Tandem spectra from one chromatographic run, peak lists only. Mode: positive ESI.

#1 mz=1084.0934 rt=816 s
553.3286	100
554.3309	36
555.3333	10
432.3115	7
496.3306	6
495.3260	6
556.3361	3
1078.7148	3
1080.7302	2
497.3256	2

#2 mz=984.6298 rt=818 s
454.2918	100
455.2941	25
432.3081	15
433.3126	10
303.2318	10
456.2989	8
495.3256	7
553.3286	4
304.2342	3
742.7499	3
885.5994	2
515.2919	2
886.5953	2
496.3279	2

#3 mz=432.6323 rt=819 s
303.2310	100
304.2361	22
175.1481	14
147.1183	10
173.1322	7
176.1517	6
161.1343	5
188.1559	5
305.2416	5
277.2214	5

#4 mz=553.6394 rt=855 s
535.3185	100
536.3171	46
416.2306	35
495.3234	30
375.8721	23
537.3229	18

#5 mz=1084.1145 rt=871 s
553.3283	100
554.3312	39
555.3344	11
491.3265	8
535.3174	4
509.3372	4
495.3264	4
514.3410	3
492.3282	3
496.3282	2
513.3320	2

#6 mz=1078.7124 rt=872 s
553.3279	100
554.3297	18
491.3264	12
495.3245	11
535.3163	7
496.3294	6
513.3405	4
492.3332	4
223.1485	3
509.3363	3
295.1671	3
299.1819	3
269.1527	3
378.2534	3

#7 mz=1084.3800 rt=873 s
553.3286	100
554.3314	45
491.3268	11
535.3166	9
555.3347	8
492.3305	4
495.3266	3
496.3274	3
536.3217	3
509.3357	2

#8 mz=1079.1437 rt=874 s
553.3283	100
554.3301	21
491.3277	13
535.3172	10
495.3249	9
492.3305	4
509.3374	4
269.1539	4
496.3271	3
513.3359	3
536.3190	2
555.3345	2

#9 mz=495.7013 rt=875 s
235.1484	100
249.1633	70
247.1483	67
233.1324	54
209.1317	52
195.1161	50
193.1005	50
261.1637	46
183.1162	43
343.2401	43
295.1705	43
225.1632	42
223.1488	41
231.1168	40

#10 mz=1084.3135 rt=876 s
553.3287	100
554.3312	38
491.3272	13
555.3344	9
535.3175	7
492.3307	5
509.3373	4
536.3213	3

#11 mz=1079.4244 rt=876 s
553.3278	100
554.3312	28
491.3275	11
535.3174	10
495.3245	6
492.3306	3
496.3280	3
513.3356	3
555.3328	3
509.3383	3
439.2617	2
225.1630	2
536.3204	2

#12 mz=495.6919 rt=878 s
247.1479	100
249.1633	97
223.1474	91
261.1620	91
209.1325	79
235.1479	75
195.1168	72
221.1333	72
287.1786	72
233.1313	70
225.1629	64
207.1165	61
183.1177	59
197.1323	58

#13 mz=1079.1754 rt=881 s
553.3276	100
554.3314	29
491.3251	16
535.3160	8
495.3288	7
536.3219	7
492.3297	6
513.3329	5
509.3369	4
249.1665	4
551.3138	4
247.1498	4
377.2498	4

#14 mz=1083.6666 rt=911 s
553.3273	100
554.3304	39
491.3278	10
555.3356	9
535.3176	8
551.3111	6
492.3319	6
495.3233	4
513.3317	3
1083.6709	3
497.3408	3
496.3267	3
536.3226	3
868.9040	3

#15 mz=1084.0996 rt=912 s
553.3280	100
554.3301	42
535.3165	13
491.3285	10
555.3356	10
551.3094	6
492.3311	5
509.3362	4
552.3156	4
495.3244	4
497.3391	3
1080.6237	3
536.3248	3
496.3269	3

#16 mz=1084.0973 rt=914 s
553.3278	100
554.3309	36
491.3268	15
555.3337	9
535.3160	7
551.3138	6
492.3294	5
536.3224	4
509.3388	3
556.3337	3
552.3168	2
537.3220	2
473.3230	2
439.2586	2

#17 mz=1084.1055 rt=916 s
553.3282	100
554.3311	46
491.3281	11
555.3344	9
551.3136	7
535.3189	6
536.3223	5
552.3133	5
495.3225	4
509.3368	4
492.3276	4
256.2633	3
513.3389	3
1019.0672	3

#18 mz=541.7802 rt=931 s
394.1563	100
495.3270	95
513.3357	67
337.2625	61

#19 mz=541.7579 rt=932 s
337.2605	100
338.0656	69

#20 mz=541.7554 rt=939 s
337.2639	100
349.2650	30
282.2789	25
338.2671	16
495.3257	16
336.2529	12
283.2821	8

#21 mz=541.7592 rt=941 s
337.2637	100
338.2666	20
200.1306	12
282.2773	5
495.3296	5
339.2684	4
513.3338	4
336.2546	4
187.1434	4

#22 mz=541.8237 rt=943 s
337.2634	100
338.2668	25
200.1315	7
339.2701	4
201.1357	4
205.1959	3

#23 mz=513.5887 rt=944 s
263.1804	100
249.1643	94
211.1496	92
223.1505	88
357.2576	86
261.1635	83
169.1026	82
209.1319	74
358.2553	74
311.2151	69
271.1448	67

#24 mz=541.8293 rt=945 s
337.2633	100
338.2666	22
200.1306	10
339.2682	4
201.1375	3
281.1967	2

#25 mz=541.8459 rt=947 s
337.2637	100
338.2663	27
200.1308	11
205.1939	5
281.2013	4

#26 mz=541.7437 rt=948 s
337.2636	100
338.2677	27
200.1305	12
205.1961	4
339.2697	3
199.1238	3
495.3213	3

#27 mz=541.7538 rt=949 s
337.2638	100
338.2653	24
200.1305	11
339.2672	8
359.7493	5
313.2679	5
353.2633	4
201.1339	4
495.3242	4
514.3353	4

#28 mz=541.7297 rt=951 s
337.2635	100
338.2672	20
313.2726	12
200.1311	10
524.8831	10
331.2824	9
269.2025	8
525.3853	8
515.4011	7
359.7436	7
350.2627	6

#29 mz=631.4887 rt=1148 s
631.4887	100
629.5202	14
441.2957	5

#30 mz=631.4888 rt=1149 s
631.4889	100
629.5211	22
531.4061	4
464.3701	4

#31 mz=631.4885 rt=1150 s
631.4899	100
629.5234	16
607.5421	5

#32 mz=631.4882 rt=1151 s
631.4895	100
629.5201	41
387.2986	9
441.2974	7
618.8540	6
626.5259	6

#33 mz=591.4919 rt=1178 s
591.4942	100

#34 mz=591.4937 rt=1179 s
591.4941	100
505.4135	4
589.4820	4

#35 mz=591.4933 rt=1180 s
591.4938	100
589.4767	4

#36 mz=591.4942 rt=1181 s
591.4941	100
589.4795	5

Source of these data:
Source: Sorangium cellulosum
Acquired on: maXis 4G
Preparation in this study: Culture extracts (pools of three biological replicates) and medium blank extracts; LC-MS on maXis 4G qTOF, auto-MS2 versus SPL-MS2 acquisition.
Extract: culture extract
Strain: So ce38
Method: SPL-MS2
Medium: H medium
Dataset: Sorangium cellulosum So ce38 and So ceGT47, various media, auto-MS2 and SPL-MS2
